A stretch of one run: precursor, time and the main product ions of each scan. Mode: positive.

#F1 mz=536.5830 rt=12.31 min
intense [> 50 %] at m/z 209.086 263.135 413.813 447.335 495.340 496.338 497.333.
moderate [15–50 %] at m/z 139.918 176.054 304.200 381.263 387.401 414.816 496.310.

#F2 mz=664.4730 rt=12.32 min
intense [> 50 %] at m/z 523.470 523.493.
moderate [15–50 %] at m/z 81.071 309.273 309.294 311.289 524.463 524.487.
faint [≤ 15 %] at m/z 123.048 168.112 235.161 239.249 310.281 635.427.

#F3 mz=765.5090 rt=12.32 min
intense [> 50 %] at m/z 598.348 724.411.
moderate [15–50 %] at m/z 155.067 164.015 231.096 251.253 291.219 305.199 332.218 424.221 591.153 598.375 599.367 739.830.

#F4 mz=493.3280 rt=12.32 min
intense [> 50 %] at m/z 453.333.
moderate [15–50 %] at m/z 453.350.
faint [≤ 15 %] at m/z 121.103 138.087 146.003 201.083 237.116 276.161 322.163 323.076 369.294 383.101 405.258 409.282.

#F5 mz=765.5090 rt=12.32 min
intense [> 50 %] at m/z 765.509.
faint [≤ 15 %] at m/z 151.077 429.255 470.144 525.313 548.209 598.347 606.481 630.444 694.450 708.452 728.795 736.492 750.443.

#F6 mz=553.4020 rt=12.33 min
intense [> 50 %] at m/z 89.045 107.088 156.037 222.082 259.071 282.268 310.321 327.201 331.040 384.251 434.108 507.367 518.118 535.423.

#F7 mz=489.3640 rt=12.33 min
intense [> 50 %] at m/z 425.181.
moderate [15–50 %] at m/z 83.087 222.019 243.957 273.232 289.303 302.254 390.334 396.337 401.378 431.354 444.186 449.278 472.341.

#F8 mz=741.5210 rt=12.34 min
intense [> 50 %] at m/z 160.984 175.096 241.120 282.057 483.417 513.251 563.383 600.514 601.469 664.333 697.465 699.496 702.786 707.479.

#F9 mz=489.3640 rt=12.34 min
intense [> 50 %] at m/z 146.071 149.025 247.253 252.120 257.069 305.111 356.296 392.231 401.363 472.389.
moderate [15–50 %] at m/z 121.099 301.070 341.871 392.201.

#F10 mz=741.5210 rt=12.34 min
intense [> 50 %] at m/z 133.085 279.158 663.464 686.272 694.303 696.458 705.485.
moderate [15–50 %] at m/z 161.117 187.141 380.254 499.400 568.809 600.541 699.490.

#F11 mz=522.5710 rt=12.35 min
intense [> 50 %] at m/z 123.044 187.148 267.114 412.322 428.350.
moderate [15–50 %] at m/z 133.085 305.242 322.184 358.215 363.263 380.045 392.248 403.234 504.328.

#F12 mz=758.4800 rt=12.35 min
intense [> 50 %] at m/z 184.072 184.084 327.181 499.203 592.488 669.395 692.892 740.548.
moderate [15–50 %] at m/z 100.115 147.066 499.175 501.362 620.967 734.486.

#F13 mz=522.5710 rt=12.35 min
intense [> 50 %] at m/z 71.090 237.128 281.219 312.303 481.329.
moderate [15–50 %] at m/z 119.955 154.024 245.083 263.144 309.171 397.188 460.365 481.359 482.322.

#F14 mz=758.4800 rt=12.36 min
intense [> 50 %] at m/z 184.077.
moderate [15–50 %] at m/z 185.133 284.207 337.141 338.242 387.245 403.380 437.192 448.180 532.361 563.948 586.502 666.445 682.254.

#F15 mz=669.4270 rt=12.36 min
intense [> 50 %] at m/z 311.299 444.118 571.459.
moderate [15–50 %] at m/z 144.078 215.145 312.294 314.277 315.794 389.054 403.234 482.398 483.370 581.204 630.304.

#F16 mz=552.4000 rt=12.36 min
intense [> 50 %] at m/z 285.011 355.074 401.267 511.354.
moderate [15–50 %] at m/z 111.115 133.088 223.061 233.188 301.224 335.219 361.200 368.142 434.353 490.373.

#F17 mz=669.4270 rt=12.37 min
intense [> 50 %] at m/z 284.265 311.297.
moderate [15–50 %] at m/z 169.195 210.190 235.104 249.140 280.306 432.293 486.301 549.500 550.493 572.493 578.320 629.354.

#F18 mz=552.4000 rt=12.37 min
intense [> 50 %] at m/z 89.066 111.119 133.094 195.143 299.352 337.235 349.193 355.246 360.346 367.349 385.210 421.294 479.363 508.244.

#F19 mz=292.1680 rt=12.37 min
intense [> 50 %] at m/z 183.046 222.125 233.189 277.091.
moderate [15–50 %] at m/z 91.055 119.089 167.093 172.107 201.047 223.104 250.126 251.123 264.178 278.094.

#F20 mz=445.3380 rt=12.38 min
intense [> 50 %] at m/z 445.343.
moderate [15–50 %] at m/z 120.076 203.079 251.203 252.062 306.109 404.282 405.274.
faint [≤ 15 %] at m/z 275.271 381.143 382.323 388.245 388.333 406.232.

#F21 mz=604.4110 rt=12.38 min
intense [> 50 %] at m/z 135.091 335.227 449.285 463.204 586.406 589.711 604.407.
moderate [15–50 %] at m/z 89.063 149.022 262.165 413.963 436.217 548.272 559.359.

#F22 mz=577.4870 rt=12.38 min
intense [> 50 %] at m/z 95.087 223.109 247.129 390.747 423.863.
moderate [15–50 %] at m/z 135.112 169.082 266.248 356.147 363.334 415.283 464.261 541.789 548.319.

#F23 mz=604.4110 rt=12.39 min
intense [> 50 %] at m/z 375.288 518.712 563.403 587.471.
moderate [15–50 %] at m/z 189.016 250.081 299.199 379.236 400.183 411.184 453.380 522.969 564.177 574.343.

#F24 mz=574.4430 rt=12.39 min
intense [> 50 %] at m/z 556.456.
moderate [15–50 %] at m/z 172.096 538.448 557.472 574.449.
faint [≤ 15 %] at m/z 67.062 124.087 190.111 208.114 265.253 384.391 515.405 520.443 557.454.

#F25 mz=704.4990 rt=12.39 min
intense [> 50 %] at m/z 563.496 563.521 564.509.
moderate [15–50 %] at m/z 338.194 659.404 704.504.
faint [≤ 15 %] at m/z 177.111 289.225 294.271 389.246 449.166 576.087 619.448 668.356.

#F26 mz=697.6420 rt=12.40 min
intense [> 50 %] at m/z 311.296 312.301.
faint [≤ 15 %] at m/z 317.212 355.283 392.253 393.151 458.343 574.099 609.082 695.513.

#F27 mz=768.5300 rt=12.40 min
intense [> 50 %] at m/z 768.536.
faint [≤ 15 %] at m/z 164.011 233.184 397.228 472.257 502.213 505.441 580.404 684.321 686.981 723.303 723.459 727.513 759.473.

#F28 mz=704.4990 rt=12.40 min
intense [> 50 %] at m/z 563.495 563.521 564.513.
moderate [15–50 %] at m/z 564.495 704.494.
faint [≤ 15 %] at m/z 149.032 186.131 218.078 328.978 533.379 565.529 574.357 575.396 645.577.

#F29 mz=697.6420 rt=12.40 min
intense [> 50 %] at m/z 311.295 312.299.
faint [≤ 15 %] at m/z 313.303 313.315.

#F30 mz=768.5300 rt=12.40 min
intense [> 50 %] at m/z 768.526.
faint [≤ 15 %] at m/z 164.049 199.003 350.222 520.275 585.223 611.303 627.462 650.419 674.869 686.988 725.489 728.395 728.438.

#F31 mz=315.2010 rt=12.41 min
intense [> 50 %] at m/z 259.168 259.179.
moderate [15–50 %] at m/z 269.056 300.208 301.208.
faint [≤ 15 %] at m/z 123.046 153.135 168.059 216.109 229.155 232.062 240.145 260.183 301.186.

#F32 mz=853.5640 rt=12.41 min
intense [> 50 %] at m/z 126.021 393.910 455.364 505.347 734.471 735.506 779.111 818.581.
moderate [15–50 %] at m/z 59.060 385.244 583.247 613.384 673.552 786.414.

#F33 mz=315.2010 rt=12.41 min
intense [> 50 %] at m/z 259.171 275.127.
moderate [15–50 %] at m/z 105.069 147.089 172.114 199.132 203.109 217.193 259.184 260.168 286.162 300.202 300.218 301.183.

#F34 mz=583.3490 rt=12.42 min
intense [> 50 %] at m/z 250.191 345.149 475.257 548.502.
moderate [15–50 %] at m/z 231.071 377.141 403.823 475.171 494.397 500.964 501.937 519.340 565.375 565.536.

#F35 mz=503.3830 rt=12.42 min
intense [> 50 %] at m/z 135.084 145.036 416.406 485.400.
moderate [15–50 %] at m/z 237.193 291.234 331.087 339.996 349.196 415.395 416.391 443.365 462.343 486.293.

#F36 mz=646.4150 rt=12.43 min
intense [> 50 %] at m/z 646.422.
faint [≤ 15 %] at m/z 162.999 169.089 197.090 320.266 366.133 375.250 378.313 408.155 472.324 491.334 528.341 605.381 612.907.

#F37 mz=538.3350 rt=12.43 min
intense [> 50 %] at m/z 538.340.
moderate [15–50 %] at m/z 236.990.
faint [≤ 15 %] at m/z 88.073 162.146 173.097 183.120 233.087 283.120 290.129 309.270 335.224 378.275 474.443 497.319.

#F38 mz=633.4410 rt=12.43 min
intense [> 50 %] at m/z 633.444.
moderate [15–50 %] at m/z 420.402.
faint [≤ 15 %] at m/z 97.072 247.167 269.148 277.178 377.310 395.842 495.796 511.447 531.286 566.952 571.501 606.362.

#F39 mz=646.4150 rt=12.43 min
intense [> 50 %] at m/z 291.225 335.127 472.347 481.335 601.267 605.544 612.414 612.942 613.350.
moderate [15–50 %] at m/z 125.052 276.291 431.343 461.369 575.181.

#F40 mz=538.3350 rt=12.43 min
intense [> 50 %] at m/z 277.218 300.243 356.226 421.354 422.299 439.831.
moderate [15–50 %] at m/z 93.073 181.155 215.055 238.228 309.278 336.063 413.213 450.392.

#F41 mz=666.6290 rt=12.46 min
intense [> 50 %] at m/z 311.305.
moderate [15–50 %] at m/z 283.269 311.288.
faint [≤ 15 %] at m/z 117.065 312.309 366.125 443.368 448.463 466.335 525.487 552.156 563.338 587.224 649.733.

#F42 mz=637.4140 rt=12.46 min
intense [> 50 %] at m/z 637.414.
moderate [15–50 %] at m/z 101.092 265.117 266.109 325.210 335.224 337.098 353.227 410.723 467.296 495.332 539.472 563.240 574.401.

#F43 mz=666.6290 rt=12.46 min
intense [> 50 %] at m/z 311.292 311.307.
moderate [15–50 %] at m/z 312.308 330.071.
faint [≤ 15 %] at m/z 256.821 281.236 310.270 312.291 327.232 335.262 364.078 401.253 587.230 648.419.

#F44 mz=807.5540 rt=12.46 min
intense [> 50 %] at m/z 807.556.
faint [≤ 15 %] at m/z 83.016 252.027 307.191 376.081 422.660 427.251 472.688 534.485 550.373 631.517 652.520 676.405 734.455.

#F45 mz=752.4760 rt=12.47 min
intense [> 50 %] at m/z 201.967 269.155 288.125 292.093 355.182 363.228 382.107 493.188 505.286 523.125 526.376 529.307 536.304 724.961.

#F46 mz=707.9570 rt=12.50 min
intense [> 50 %] at m/z 707.954.
moderate [15–50 %] at m/z 503.454 580.174 621.311 626.337 665.426.
faint [≤ 15 %] at m/z 354.685 362.269 400.209 550.317 568.513 578.406 663.445 684.458.

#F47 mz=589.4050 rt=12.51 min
intense [> 50 %] at m/z 175.107 233.232 291.091 327.134 392.290 403.257 462.327 475.376 484.961 487.453 548.350 549.347 550.292 561.372.

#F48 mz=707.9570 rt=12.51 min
intense [> 50 %] at m/z 542.811 564.550 665.776.
moderate [15–50 %] at m/z 165.094 233.169 260.181 273.109 321.130 475.403 567.480 607.397 624.389 663.462 684.783.

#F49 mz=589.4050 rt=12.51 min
intense [> 50 %] at m/z 589.410.
faint [≤ 15 %] at m/z 67.049 215.046 215.177 250.101 273.070 275.133 277.105 405.743 409.143 498.315 531.435 553.465 571.434.

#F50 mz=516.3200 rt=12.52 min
intense [> 50 %] at m/z 96.921 98.100 109.100 111.120 125.135 179.069 215.055 257.151 290.182 361.320 443.207 472.369 495.845 498.402.

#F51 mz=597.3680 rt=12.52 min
intense [> 50 %] at m/z 191.178 340.213 457.396 463.240 479.332 555.854 580.297.
moderate [15–50 %] at m/z 80.949 145.103 255.161 350.211 382.944 494.963 556.325.

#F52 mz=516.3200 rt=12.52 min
intense [> 50 %] at m/z 364.187 398.366.
moderate [15–50 %] at m/z 125.057 202.858 208.104 227.181 245.115 255.112 473.372 475.319 475.352 476.272 484.346 495.313.

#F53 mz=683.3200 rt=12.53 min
intense [> 50 %] at m/z 342.163 587.543.
moderate [15–50 %] at m/z 81.041 270.121 322.152 324.161 340.171 409.223 412.168 435.245 495.851 499.275 623.483 644.184.

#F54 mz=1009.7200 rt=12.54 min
intense [> 50 %] at m/z 1009.706.
faint [≤ 15 %] at m/z 132.110 300.702 337.214 373.955 506.402 747.530 762.495 777.309 858.858 880.233 926.761 935.400 987.300.

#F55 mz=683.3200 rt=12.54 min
intense [> 50 %] at m/z 151.144 228.107 254.117 291.010 311.315 322.142 324.046 342.174 503.357 519.341 551.298 624.333 638.586 639.383.

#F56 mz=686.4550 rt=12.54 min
intense [> 50 %] at m/z 686.453.
faint [≤ 15 %] at m/z 164.010 247.180 263.250 312.310 387.279 431.084 447.257 481.349 524.497 545.466 574.359 644.231 673.979.

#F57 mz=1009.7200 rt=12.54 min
intense [> 50 %] at m/z 1009.706.
faint [≤ 15 %] at m/z 281.146 295.068 365.756 439.358 685.499 709.932 794.284 815.435 821.358 866.275 918.643 973.267 1001.450.

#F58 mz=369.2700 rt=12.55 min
intense [> 50 %] at m/z 97.104 257.119.
moderate [15–50 %] at m/z 83.087 115.061 121.068 137.059 137.135 149.132 153.123 165.053 191.139 251.163 268.084 327.041.

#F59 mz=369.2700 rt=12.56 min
intense [> 50 %] at m/z 320.909.
moderate [15–50 %] at m/z 151.076 161.092 178.078 179.076 187.067 189.091 203.107 205.006 212.137 249.152 271.158 310.227 324.334.

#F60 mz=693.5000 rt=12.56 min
intense [> 50 %] at m/z 552.485 552.512.
moderate [15–50 %] at m/z 265.169 313.063 318.107 379.340 420.302 475.290 521.447 547.394 550.501 551.497 654.262 671.416.

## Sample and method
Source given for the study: cover crops
Preparation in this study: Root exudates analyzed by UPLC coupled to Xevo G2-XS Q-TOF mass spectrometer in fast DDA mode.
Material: root exudate
Dataset: CoverCrop RootExudates LCMS/MS DDA
Accession: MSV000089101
